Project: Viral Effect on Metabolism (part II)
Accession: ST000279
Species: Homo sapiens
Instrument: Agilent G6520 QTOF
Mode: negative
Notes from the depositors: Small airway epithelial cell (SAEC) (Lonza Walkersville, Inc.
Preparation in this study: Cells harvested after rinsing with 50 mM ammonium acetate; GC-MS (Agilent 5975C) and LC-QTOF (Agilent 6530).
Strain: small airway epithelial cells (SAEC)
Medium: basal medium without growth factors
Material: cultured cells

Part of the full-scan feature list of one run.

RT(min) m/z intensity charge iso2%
2.10 707.633 1.5e3 - -
2.10 413.202 1.4e3 - -
2.10 1085.276 1.4e3 - -
2.10 749.168 1.3e3 - -
2.10 381.071 1.3e3 - -
2.10 205.056 1.3e3 - -
2.10 504.888 1.2e3 - -
2.11 521.171 3.7e3 - -
2.11 233.189 2.2e3 - -
2.11 439.080 1.3e3 - -
2.11 483.132 1.3e3 - -
2.13 329.160 2.2e3 - -
2.13 385.166 1.9e3 - -
2.13 386.817 1.5e3 - -
2.13 361.186 1.3e3 - -
2.15 148.040 3.0e3 - -
2.15 253.077 3.0e3 - -
2.15 543.153 2.9e3 - -
2.15 223.073 2.4e3 - -
2.15 221.160 1.8e3 - -
2.15 359.165 1.7e3 - -
2.15 267.089 1.7e3 - -
2.16 225.080 2.1e3 - -
2.16 326.109 1.6e3 - -
2.16 115.040 1.6e3 - -
2.16 149.045 1.4e3 - -
2.18 85.030 2.8e3 - -
2.18 171.102 1.5e3 - -
2.18 247.169 1.2e3 - -
2.20 299.118 2.3e3 - -
2.20 271.083 1.9e3 - -
2.21 144.045 1.6e3 - -
2.21 180.063 1.3e3 - -
2.21 356.103 1.3e3 - -
2.23 529.156 2.6e3 - -
2.23 212.074 2.1e3 - -
2.23 235.176 1.9e3 - -
2.23 388.816 1.7e3 - -
2.23 352.856 1.6e3 - -
2.23 354.854 1.5e3 - -
2.23 481.204 1.4e3 - -
2.25 404.104 4.1e3 1 -
2.25 365.102 1.5e3 - -
2.26 269.244 2.5e3 - -
2.26 1029.613 2.0e3 - -
2.26 1001.582 1.9e3 - -
2.26 1027.596 1.5e3 1 -
2.26 271.031 1.4e3 - -
2.28 607.264 3.0e3 1 -
2.28 337.234 2.6e3 - -
2.28 972.602 2.1e3 - -
2.28 684.597 2.0e3 - -
2.28 181.070 2.0e3 - -
2.28 291.100 1.8e3 - -
2.28 267.231 1.4e3 - -
2.28 283.032 1.4e3 - -
2.28 577.156 1.4e3 - -
2.28 973.591 1.3e3 - -
2.30 321.210 3.8e3 1 -
2.30 165.027 3.1e3 - -
2.30 225.061 2.8e3 - -
2.30 173.958 2.4e3 - -
2.30 563.142 2.0e3 - -
2.30 220.066 1.7e3 - -
2.30 155.947 1.7e3 - -
2.30 148.994 1.5e3 - -
2.30 365.108 1.2e3 - -
2.31 186.973 4.1e3 - -
2.31 297.153 3.5e3 - -
2.31 261.059 3.1e3 - -
2.31 339.199 2.7e3 1 -
2.31 168.965 2.3e3 - -
2.31 112.985 1.8e3 - -
2.31 195.033 1.5e3 - -
2.31 128.035 1.4e3 - -
2.31 351.095 1.4e3 - -
2.31 302.065 1.3e3 - -
2.33 461.044 2.2e3 - -
2.33 174.955 2.0e3 - -
2.33 867.003 1.9e3 - -
2.33 267.228 1.5e3 - -
2.33 213.185 1.2e3 - -
2.35 253.020 3.5e3 - -
2.35 116.958 2.0e3 - -
2.35 499.148 1.5e3 - -
2.35 116.073 1.4e3 - -
2.35 866.007 1.4e3 - -
2.35 257.236 1.3e3 - -
2.35 367.356 1.3e3 - -
2.35 323.214 1.3e3 - -
2.35 265.009 1.3e3 - -
2.36 715.972 2.8e3 - -
2.36 727.992 1.7e3 - -
2.36 1015.986 1.6e3 1 -
2.36 185.154 1.4e3 - -
2.36 127.003 1.4e3 - -
2.36 254.222 1.3e3 - -
2.36 242.217 1.3e3 - -
2.38 849.607 4.1e3 - -
2.38 697.482 3.8e3 - -
2.38 673.479 3.3e3 1 -
2.38 730.540 3.3e3 - -
2.38 756.555 3.2e3 - -
2.38 882.996 3.2e3 - -
2.38 808.623 3.0e3 - -
2.38 137.028 2.6e3 - -
2.38 854.565 2.6e3 - -
2.38 834.605 2.6e3 - -
2.38 826.535 2.5e3 - -
2.38 739.528 2.4e3 - -
2.38 618.483 2.4e3 - -
2.38 784.581 2.3e3 - -
2.38 657.487 2.0e3 - -
2.38 797.554 1.9e3 - -
2.38 643.446 1.5e3 - -
2.38 659.499 1.5e3 - -
2.38 800.545 1.5e3 - -
2.38 840.575 1.5e3 - -
2.38 858.607 1.4e3 - -
2.38 880.579 1.3e3 - -
2.38 669.448 1.3e3 - -
2.38 860.611 1.3e3 - -
2.40 699.524 4.1e3 - -
2.40 737.535 4.0e3 - -
2.40 736.529 4.0e3 - -
2.40 814.560 3.2e3 - -
2.40 843.601 2.5e3 - -
2.40 687.534 1.9e3 - -
2.40 645.451 1.8e3 - -
2.40 211.133 1.4e3 - -
2.40 642.483 1.4e3 - -
2.40 688.517 1.3e3 - -
2.41 554.341 3.5e3 - -
2.41 734.536 3.4e3 - -
2.41 267.091 2.2e3 - -
2.41 556.323 2.0e3 - -
2.41 409.309 2.0e3 - -
2.41 461.299 1.4e3 - -
2.41 775.559 1.4e3 - -
2.43 433.293 2.7e3 - -
2.43 581.366 2.1e3 - -
2.43 582.362 1.9e3 - -
2.45 356.102 3.3e3 - -
2.45 407.279 2.0e3 - -
2.45 296.082 1.9e3 - -
2.45 439.079 1.6e3 - -
2.46 844.947 2.8e3 - -
2.46 774.548 2.5e3 - -
2.46 894.942 2.1e3 - -
2.48 706.208 4.2e3 - -
2.48 1092.659 2.6e3 1 -
2.48 1094.671 2.6e3 1 40
2.50 1066.643 3.8e3 1 -
2.50 727.188 3.2e3 1 22
2.50 746.531 3.2e3 - -
2.50 1085.657 2.8e3 - -
2.50 1082.638 1.5e3 1 -
2.51 738.509 3.9e3 1 -
2.51 720.497 3.3e3 1 -
2.51 415.040 1.4e3 - -
2.51 407.055 1.3e3 - -
2.53 381.068 1.4e3 - -
2.55 1064.628 2.5e3 1 -
2.55 703.539 1.9e3 - -
2.55 254.076 1.3e3 - -
2.55 181.065 1.3e3 - -
2.55 383.116 1.3e3 - -
2.56 741.183 2.2e3 1 -
2.56 171.103 1.3e3 - -
2.58 1056.623 4.2e3 1 -
2.58 670.480 3.3e3 1 -
2.58 365.264 1.6e3 - -
2.58 1038.612 1.3e3 1 -
2.60 1030.607 2.4e3 1 38
2.60 646.477 1.3e3 - -
2.61 721.180 4.0e3 - -
2.61 1040.629 3.7e3 1 -
2.61 660.460 3.4e3 1 -
2.61 644.464 2.7e3 1 -
2.61 1028.596 1.7e3 - -
2.63 1058.637 3.9e3 1 22
2.63 729.559 3.4e3 1 -
2.63 844.946 3.3e3 - -
2.63 743.167 2.8e3 - -
2.63 491.337 1.3e3 - -
2.63 267.143 1.2e3 - -
2.65 266.088 1.9e3 - -
2.65 477.322 1.7e3 - -
2.65 732.519 1.6e3 1 -
2.65 111.019 1.6e3 - -
2.65 707.211 1.5e3 - -
2.66 794.948 4.0e3 - -
2.66 1086.665 2.3e3 1 -
2.66 463.308 1.5e3 - -
2.66 302.068 1.3e3 - -
2.68 503.162 1.6e3 - -
2.68 221.023 1.3e3 - -
2.71 401.056 3.4e3 - -
2.71 744.952 3.4e3 1 -
2.71 353.050 2.8e3 - -
